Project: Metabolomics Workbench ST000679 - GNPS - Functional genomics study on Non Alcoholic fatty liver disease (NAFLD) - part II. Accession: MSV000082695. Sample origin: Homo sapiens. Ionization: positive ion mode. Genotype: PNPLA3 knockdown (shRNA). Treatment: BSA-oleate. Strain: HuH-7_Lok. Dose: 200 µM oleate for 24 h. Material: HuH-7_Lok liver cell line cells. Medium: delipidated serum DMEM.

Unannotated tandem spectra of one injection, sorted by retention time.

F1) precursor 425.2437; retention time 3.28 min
strong (>30%): 324.2296
medium (5-30%): 323.2278 384.2596 384.2968 238.1517 343.1884
weak (<5%): 237.1497 384.2823 425.2407 408.3171

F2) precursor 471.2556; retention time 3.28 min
strong (>30%): 471.2563
medium (5-30%): 413.2663 86.0717
weak (<5%): 389.2498 381.1851 411.2887 309.2466 454.3746 193.1233 189.0204

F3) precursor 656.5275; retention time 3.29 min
strong (>30%): 639.3157 656.5303
medium (5-30%): 639.5010
weak (<5%): 583.2429 638.3304 582.2394 583.2830

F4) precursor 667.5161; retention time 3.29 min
strong (>30%): 667.5214 607.4901 323.2269
medium (5-30%): 309.2109 301.1418
weak (<5%): 371.3192 607.5456 322.9335 607.4175 383.2321

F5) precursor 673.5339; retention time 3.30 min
strong (>30%): 673.5334 329.2390 613.4972
medium (5-30%): 394.2987 631.5034 367.2826 395.3052 400.2412
weak (<5%): 638.4911 468.3790

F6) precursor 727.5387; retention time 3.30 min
strong (>30%): 667.5178 727.5411 607.4993 323.2240
medium (5-30%): 664.4286 309.2039 607.5340 443.2742 598.3045 383.2486

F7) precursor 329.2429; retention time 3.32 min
strong (>30%): 329.2430
medium (5-30%): 98.9848 174.9922
weak (<5%): 252.9966 250.9976 299.3240 176.9933 284.2997 59.0614 284.2875

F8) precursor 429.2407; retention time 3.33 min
strong (>30%): 429.2388
medium (5-30%): 59.0624
weak (<5%): 412.3260 383.3205 411.3422 309.2521 412.3899 102.1270 309.0523 369.1310

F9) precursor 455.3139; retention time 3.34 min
strong (>30%): 455.3148 414.2709
medium (5-30%): 413.2631 302.1513
weak (<5%): 301.1440 414.3174

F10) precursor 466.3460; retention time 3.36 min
strong (>30%): 466.3479 408.2898 59.0619
weak (<5%): 136.0407 449.1290 425.3147 324.2260 121.1050 406.2377 302.1412

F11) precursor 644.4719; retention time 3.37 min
strong (>30%): 459.2788 177.0921 133.0829
medium (5-30%): 525.2043 184.0702 627.3759 221.1810 89.0626 459.2579 584.2838

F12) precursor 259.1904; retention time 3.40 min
strong (>30%): 158.0105 98.9742
medium (5-30%): 200.0529 242.1361 158.0883 242.2154 201.1504 199.1118 59.0652 98.9875

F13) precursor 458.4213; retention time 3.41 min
strong (>30%): 458.4229 88.1128
medium (5-30%): 441.3183 398.3001 423.3791 327.2007 423.3556 315.1768 291.2321 417.2678

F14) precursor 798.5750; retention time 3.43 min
strong (>30%): 391.2839 408.2941 798.5706
medium (5-30%): 149.0234 279.1567 167.0315
weak (<5%): 261.1452 136.0403 780.5294

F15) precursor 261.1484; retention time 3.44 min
strong (>30%): 98.9760 201.0212 99.9741
medium (5-30%): 159.9942 160.0417 158.9934 139.9960 98.9857 159.0288 219.0909

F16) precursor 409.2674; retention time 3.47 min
strong (>30%): 349.2399 392.2901 149.0226 150.0251
medium (5-30%): 167.0314 136.0418 168.0350 279.1600 135.1168 299.2759

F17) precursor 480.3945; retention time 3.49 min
strong (>30%): 88.1125 463.3910 89.1170 167.9908
medium (5-30%): 462.2482 391.2904 445.3672 462.4208 463.3588 451.3024

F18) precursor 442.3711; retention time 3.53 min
strong (>30%): 442.3709 425.3047
medium (5-30%): 353.3218 424.3496
weak (<5%): 323.2281 338.3818 425.2374 425.3853 351.2599 407.3275

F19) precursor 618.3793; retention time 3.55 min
strong (>30%): 618.3753
medium (5-30%): 88.1134 558.2525
weak (<5%): 413.2717 601.3994 558.2224 600.3246 587.6865 184.0751 558.0956

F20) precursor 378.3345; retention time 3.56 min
strong (>30%): 378.3401 149.0228
medium (5-30%): 100.1125 280.1631 150.0284 361.3210 279.1580 168.0342 167.0302
weak (<5%): 257.9770

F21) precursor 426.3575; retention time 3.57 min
strong (>30%): 426.3615 317.2842 409.3306 299.2727
medium (5-30%): 391.3143 219.2100 121.1008 205.1973 187.1473 131.0841

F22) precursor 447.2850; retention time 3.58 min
strong (>30%): 59.0621 387.2540
medium (5-30%): 429.0906 149.0214 412.3094 429.1086 387.0273 184.0744 387.3300 341.0286

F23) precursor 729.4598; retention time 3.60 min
strong (>30%): 729.4609
medium (5-30%): 673.3899 617.3347 588.4308 59.0608
weak (<5%): 669.2456 712.5681 392.1812 673.4180 712.4607

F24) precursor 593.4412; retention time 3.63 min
strong (>30%): 593.4407
medium (5-30%): 584.9293
weak (<5%): 133.0872 576.3476 89.0601 221.1362 341.3424 177.1117 203.0348 413.2674

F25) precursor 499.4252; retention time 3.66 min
strong (>30%): 499.4248
medium (5-30%): 59.0616 441.3014 373.9765 413.2750 464.4034 464.3871
weak (<5%): 413.2488 458.2865 381.3201

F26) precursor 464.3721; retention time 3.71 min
strong (>30%): 447.2845 423.3224
medium (5-30%): 74.0978 181.0246 88.1137
weak (<5%): 382.2959 391.2793 267.2719

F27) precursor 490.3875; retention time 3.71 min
strong (>30%): 490.3854
medium (5-30%): 100.1108 184.0732
weak (<5%): 420.7956 407.2181 377.2552 346.3248 102.1284 88.1081 473.2935

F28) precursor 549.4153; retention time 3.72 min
strong (>30%): 549.4133 489.2479
medium (5-30%): 540.8984 317.1021 532.2736 204.9845 133.0861 377.1127 177.1099
weak (<5%): 532.3781

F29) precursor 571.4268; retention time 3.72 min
strong (>30%): 571.4214 413.2677
medium (5-30%): 511.1717 553.3976 467.2226 554.4191
weak (<5%): 133.0864 59.0628 181.0802

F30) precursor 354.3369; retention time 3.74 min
strong (>30%): 354.3387
medium (5-30%): 337.2225 103.0754 337.2466 294.2110 252.1603 199.9606 88.1155 319.2246
weak (<5%): 84.0823

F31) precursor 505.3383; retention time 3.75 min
strong (>30%): 496.8755 505.3320
medium (5-30%): 133.0851 59.0635 177.1182 459.2691 362.2229 199.1180 89.0573 496.9022

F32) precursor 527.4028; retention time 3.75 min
strong (>30%): 527.4055
medium (5-30%): 518.8915 518.8800 381.3489 384.2282 392.7710
weak (<5%): 133.0853 89.0621 177.1103 520.3334

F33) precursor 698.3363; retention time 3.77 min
strong (>30%): 698.3453
medium (5-30%): 653.2823 638.2968 680.4564 557.4156
weak (<5%): 557.4424 597.1967 638.3121 638.2176 269.1567

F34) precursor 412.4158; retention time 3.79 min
strong (>30%): 395.3923
medium (5-30%): 324.3250 356.2365 324.3493 356.2195 324.3015 123.1135 151.1481
weak (<5%): 127.1103 69.0719

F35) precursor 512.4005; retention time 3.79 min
strong (>30%): 512.4045 177.0906
medium (5-30%): 327.1878 495.3956
weak (<5%): 430.2444 495.2598 467.4062 430.2697 133.0633 495.4232

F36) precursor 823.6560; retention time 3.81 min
strong (>30%): 823.6562 423.3240
medium (5-30%): 805.5117 664.4946 184.0724 413.2689 805.5429 682.5273 545.3284 301.1469

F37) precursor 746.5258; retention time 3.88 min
strong (>30%): 746.5313
medium (5-30%): 184.0730 728.5240
weak (<5%): 631.5703 587.4711

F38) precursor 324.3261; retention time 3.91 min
strong (>30%): 324.3264 149.0215
medium (5-30%): 279.1573 205.0862
weak (<5%): 279.0930 223.1024 199.1493 307.1731 282.1875 282.9869

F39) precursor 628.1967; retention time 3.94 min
strong (>30%): 371.0981 355.0659 628.1929
medium (5-30%): 445.1209 223.0623 266.9973 341.0146 281.0494 429.0884 297.0815

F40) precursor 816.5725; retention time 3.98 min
strong (>30%): 798.5242 639.4969 462.2975
medium (5-30%): 780.5186 799.6160 657.5053 184.0729 339.2888 675.5190 755.4776

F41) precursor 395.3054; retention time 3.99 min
strong (>30%): 152.0301 151.0277 150.0260 149.0235 153.0313
medium (5-30%): 282.1609 170.0427 168.0390 283.1748 354.2356

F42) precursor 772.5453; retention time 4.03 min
strong (>30%): 754.5375 184.0718 755.5866
medium (5-30%): 613.4816 133.0852 503.3080 631.4916 341.3379 177.1114
weak (<5%): 595.4733

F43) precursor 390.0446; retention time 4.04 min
strong (>30%): 149.0228 373.3289 355.2000 355.2888
medium (5-30%): 167.0309 279.1548 279.1651 217.1927 261.1451 255.1257

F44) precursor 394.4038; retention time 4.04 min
strong (>30%): 151.0282 150.0267 149.0231 152.0305
medium (5-30%): 169.0388 282.1656 281.1640 168.0377 170.0416 71.0868

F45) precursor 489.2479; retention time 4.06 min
strong (>30%): 489.2515 317.1041
medium (5-30%): 204.9814 377.1223 273.1174 160.9888
weak (<5%): 264.9998 335.1121 99.0933 169.0910

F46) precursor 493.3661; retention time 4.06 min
strong (>30%): 102.1286
medium (5-30%): 103.1321 392.2884 149.0225
weak (<5%): 103.0871 150.0262 60.0838 391.2954

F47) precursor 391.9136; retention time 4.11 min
strong (>30%): 149.0230 150.0263
medium (5-30%): 167.0337 279.1592 280.1626
weak (<5%): 168.0372 71.0874 121.0286 57.0726 113.1329

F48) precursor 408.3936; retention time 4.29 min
strong (>30%): 149.0229 391.2851
medium (5-30%): 167.0332 279.1594
weak (<5%): 261.1486 113.1320 71.0868 408.3908

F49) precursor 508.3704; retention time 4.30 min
strong (>30%): 508.3766
medium (5-30%): 336.3612 491.4336 118.1206 490.3576 354.3746
weak (<5%): 118.0888 491.3282 366.2373 463.3831

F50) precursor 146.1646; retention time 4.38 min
strong (>30%): 146.1655 72.0826
medium (5-30%): 112.1128 129.1387 84.0815 58.0681
weak (<5%): 104.9924 75.0946

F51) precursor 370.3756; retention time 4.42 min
strong (>30%): 353.3469 88.1139 59.0629
medium (5-30%): 185.0972 335.3422 325.3384 353.2288 162.1312 353.2567 353.3252

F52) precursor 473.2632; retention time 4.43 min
strong (>30%): 473.2647 413.2687
medium (5-30%): 59.0639 415.2835
weak (<5%): 456.3560 414.2704 88.1157 368.9133 301.1320 438.3570

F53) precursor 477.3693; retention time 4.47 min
strong (>30%): 477.3643
medium (5-30%): 59.0630
weak (<5%): 460.2541 215.1246 102.1316 86.0789 149.0230 460.2844 460.3904 88.1133

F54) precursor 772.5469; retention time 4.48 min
strong (>30%): 772.5458
medium (5-30%): 184.0728 754.5322
weak (<5%): 713.4619 613.4727 631.4856 755.5964 589.4667

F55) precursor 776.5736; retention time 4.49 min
strong (>30%): 776.5757
medium (5-30%): 758.5643 184.0724
weak (<5%): 617.5044 635.5162

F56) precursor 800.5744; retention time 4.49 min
strong (>30%): 800.5674 782.5620
medium (5-30%): 184.0729 641.5086
weak (<5%): 392.2879 659.5223 391.2843 393.2917 339.2888 410.4023

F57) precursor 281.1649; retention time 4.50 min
strong (>30%): 151.0276 150.0260 149.0227
medium (5-30%): 281.1665 207.0909 206.0890
weak (<5%): 122.0316 123.0338 121.0268

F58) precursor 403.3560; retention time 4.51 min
strong (>30%): 385.3427 367.3255
medium (5-30%): 367.3434 301.1474 59.0614 302.1463 367.3650
weak (<5%): 199.1519 227.1796 386.3222

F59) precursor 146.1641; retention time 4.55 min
strong (>30%): 146.1647 72.0820 112.1117
medium (5-30%): 129.1382 84.0817 58.0694
weak (<5%): 75.0921 104.9928

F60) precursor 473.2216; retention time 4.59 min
strong (>30%): 417.1581 473.2212
medium (5-30%): 361.0968 147.0206 361.1939
weak (<5%): 417.2532 305.0349 165.0322 229.0028 210.9922

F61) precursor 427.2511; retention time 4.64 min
strong (>30%): 427.2487
medium (5-30%): 178.9999 247.0683 88.1130 410.2353 164.9850 409.3581
weak (<5%): 261.0743 409.3824 383.2032

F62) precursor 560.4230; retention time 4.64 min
strong (>30%): 560.4223
medium (5-30%): 88.1128 313.2767
weak (<5%): 525.3990 542.4552 217.1612 507.4366 291.9990 543.4254 313.2657

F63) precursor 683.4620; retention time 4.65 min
strong (>30%): 623.3137 624.4357 500.4442
medium (5-30%): 567.2531 511.1916 622.3154 510.1838 621.3209 566.2464
weak (<5%): 643.2803

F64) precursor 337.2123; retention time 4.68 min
strong (>30%): 59.0621 337.2157
medium (5-30%): 279.0849

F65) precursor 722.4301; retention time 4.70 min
strong (>30%): 722.4252 621.3091
medium (5-30%): 102.1278
weak (<5%): 509.1851 565.2488 184.0733

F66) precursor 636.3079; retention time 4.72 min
strong (>30%): 495.4382 621.3073 521.4622 621.3506 495.4590
medium (5-30%): 583.0615 184.0717 619.2838 495.3978 495.4138

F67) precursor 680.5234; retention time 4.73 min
strong (>30%): 621.3104 59.0632
medium (5-30%): 509.1836 565.2472 453.1232 678.1950 622.3134
weak (<5%): 60.0663 680.5165 184.0732

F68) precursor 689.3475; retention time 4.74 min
strong (>30%): 689.3456
medium (5-30%): 184.0727 69.0475 629.3300
weak (<5%): 654.4674 621.3005 628.3160 621.3373 185.0732 687.1406

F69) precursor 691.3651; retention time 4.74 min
strong (>30%): 691.3600
medium (5-30%): 71.0613 184.0731 413.2644
weak (<5%): 301.1364 593.5059 69.0453 689.1318 576.4907 576.5175

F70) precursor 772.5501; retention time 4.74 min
strong (>30%): 772.5435
medium (5-30%): 754.5392 184.0721
weak (<5%): 589.4761 713.4680 713.4896 631.5032 738.5095 621.2968 643.2996

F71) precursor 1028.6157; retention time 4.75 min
strong (>30%): 621.3085 638.3343
medium (5-30%): 1028.6073 565.2449
weak (<5%): 509.1817 391.2840

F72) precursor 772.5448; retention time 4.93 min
strong (>30%): 772.5473
medium (5-30%): 754.5402 184.0730
weak (<5%): 713.4561 714.5142 589.4858 713.4901 337.2766 631.5132 713.4331

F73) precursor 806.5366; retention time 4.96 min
strong (>30%): 806.5436
medium (5-30%): 789.5235 771.5135 788.5220 647.5066 184.0718 665.5188
weak (<5%): 571.3561 352.1836 334.1731

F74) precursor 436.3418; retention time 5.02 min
strong (>30%): 436.3389 391.2856 149.0227 419.3178
medium (5-30%): 167.0328 377.1224 279.1570 406.2488 275.1570 261.0463

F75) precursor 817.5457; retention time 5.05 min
strong (>30%): 817.5486 688.3966
medium (5-30%): 744.4559 219.1732 632.3329 526.2912 800.5220 470.2317 364.1911
weak (<5%): 799.5668

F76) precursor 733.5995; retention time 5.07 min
strong (>30%): 675.5419
medium (5-30%): 184.0727 733.5912

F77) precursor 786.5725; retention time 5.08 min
strong (>30%): 728.5193 786.5675
medium (5-30%): 184.0728 768.5491
weak (<5%): 627.5299

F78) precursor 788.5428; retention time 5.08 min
strong (>30%): 788.5361 771.5088
medium (5-30%): 339.2878 311.2571 335.2570 363.2866 184.0710 730.5313 770.5660 337.2748

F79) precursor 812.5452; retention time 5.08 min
strong (>30%): 812.5518 313.2699 385.2717 795.5165
medium (5-30%): 777.5034 311.2578 337.2696 387.2906 361.2710 794.5714

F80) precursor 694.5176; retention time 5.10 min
strong (>30%): 694.5171
medium (5-30%): 579.5327 474.4626 492.4787
weak (<5%): 664.9777 184.0735 448.7795 654.4100 280.2645 602.9929

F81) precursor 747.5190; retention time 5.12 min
strong (>30%): 339.2874 311.2569 184.0729
medium (5-30%): 729.5118
weak (<5%): 185.0756 562.4861 729.4812 575.5157 340.2946 675.5651

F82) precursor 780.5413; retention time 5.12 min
strong (>30%): 780.5391
medium (5-30%): 682.5621 184.0728 700.5699 520.5092
weak (<5%): 698.5278 264.2682 639.4916 502.4948 550.3530

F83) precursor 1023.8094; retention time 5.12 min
strong (>30%): 675.5402 1023.7982 697.5266
medium (5-30%): 638.4562 184.0754 676.5627 519.4829 518.5103 519.5280 697.5726

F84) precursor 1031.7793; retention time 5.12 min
strong (>30%): 1031.7887
medium (5-30%): 694.5121
weak (<5%): 786.0478 638.4518 675.5314 664.9604 474.4626 837.4922 701.4897 694.4933

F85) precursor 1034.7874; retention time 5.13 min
strong (>30%): 697.5258
medium (5-30%): 638.4507 698.5274
weak (<5%): 697.6002 514.4559 644.2656

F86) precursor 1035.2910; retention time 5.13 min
strong (>30%): 1035.2800 697.5263
medium (5-30%): 698.5190 698.5501 638.4383
weak (<5%): 639.4451 638.4653 699.5298 515.4596 639.4776

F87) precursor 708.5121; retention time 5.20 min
strong (>30%): 708.5122 313.2729
medium (5-30%): 549.4866
weak (<5%): 650.5073 184.0702 523.4680 567.4943 650.5327 436.2837 649.4861

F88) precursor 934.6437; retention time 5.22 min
strong (>30%): 934.6358
medium (5-30%): 749.4260 693.3655 805.4839 731.4188 527.3052 637.2964
weak (<5%): 581.2360 415.1743 675.3511

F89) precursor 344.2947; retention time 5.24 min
strong (>30%): 344.2943 327.0769
medium (5-30%): 327.0053 328.2647 98.9844 327.2006 174.9918 215.0280
weak (<5%): 250.9963 233.0370

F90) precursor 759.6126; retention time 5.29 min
strong (>30%): 701.5593
medium (5-30%): 184.0720 618.5190 574.4896
weak (<5%): 364.2901 699.5370 363.2907 600.5031 741.5173

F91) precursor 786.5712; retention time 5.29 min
strong (>30%): 728.5222 786.5676
medium (5-30%): 184.0728 645.5441 768.5494
weak (<5%): 627.5319

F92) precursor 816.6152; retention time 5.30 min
strong (>30%): 339.2883 363.2884 799.5432 729.5271
medium (5-30%): 184.0731 340.2926 798.5684 362.2788 341.3006 627.5385

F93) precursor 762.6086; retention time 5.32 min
strong (>30%): 704.5205
medium (5-30%): 184.0730

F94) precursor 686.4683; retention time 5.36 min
strong (>30%): 686.4759 545.4530
medium (5-30%): 391.2848
weak (<5%): 184.0718 279.1612 149.0233 311.2551

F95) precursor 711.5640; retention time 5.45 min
strong (>30%): 652.4670 528.4752
weak (<5%): 709.2714

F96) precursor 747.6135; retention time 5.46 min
strong (>30%): 689.5577
medium (5-30%): 184.0723 575.5035

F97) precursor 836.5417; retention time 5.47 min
strong (>30%): 836.5319 651.5222
medium (5-30%): 778.5410 650.5205 649.5198
weak (<5%): 184.0710 512.5094 494.4944

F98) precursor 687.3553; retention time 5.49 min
strong (>30%): 546.4589
medium (5-30%): 545.4548
weak (<5%): 184.0729 392.2861

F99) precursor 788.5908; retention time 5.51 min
strong (>30%): 730.5356
medium (5-30%): 788.5861 184.0726

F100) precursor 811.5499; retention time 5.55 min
strong (>30%): 626.5229
medium (5-30%): 625.5190 339.2896
weak (<5%): 340.2935
